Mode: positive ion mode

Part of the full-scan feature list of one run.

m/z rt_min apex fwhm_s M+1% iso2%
128.951 7.63 3.3e1 3 - -
158.003 7.63 2.5e1 9 - -
109.106 7.63 1.4e1 8 - -
749.239 7.67 4.8e1 5 71 -
487.198 7.67 4.7e1 4 35 -
121.104 7.67 4.5e1 4 - -
467.243 7.67 2.3e1 4 - -
133.102 7.68 5.9e1 7 - -
119.089 7.68 5.4e1 6 - -
480.203 7.68 4.3e1 4 - -
105.075 7.68 3.6e1 5 - -
123.084 7.68 1.9e1 3 - -
107.088 7.68 1.8e1 5 - -
115.078 7.68 1.6e1 4 - -
141.091 7.68 1.2e1 4 - -
762.222 7.68 1.2e1 3 - -
273.068 7.69 4.7e1 8 - -
135.117 7.69 4.7e1 12 - -
137.132 7.69 4.6e1 7 - -
215.154 7.69 1.6e1 3 - -
100.511 7.70 1.4e1 6 - -
268.069 7.71 3.8e1 7 - -
534.100 7.72 1.3e1 4 - -
102.016 7.75 1.5e1 5 - -
467.254 7.75 1.5e1 3 - -
154.982 7.77 1.4e1 4 - -
186.957 7.78 4.2e1 4 - -
171.992 7.78 1.6e1 8 - -
110.019 7.80 2.3e1 5 - -
112.018 7.80 3.1e1 12 - -
112.957 7.80 1.1e1 3 - -
169.982 7.81 1.8e1 3 - -
141.961 7.82 4.3e1 11 - -
115.969 7.82 1.6e1 15 - -
130.011 7.84 2.6e1 8 - -
111.988 7.84 2.4e1 19 - -
128.952 7.85 5.4e1 5 - -
139.990 7.85 2.1e1 4 - -
159.965 7.85 2.0e1 3 - -
603.318 7.88 2.1e1 6 - -
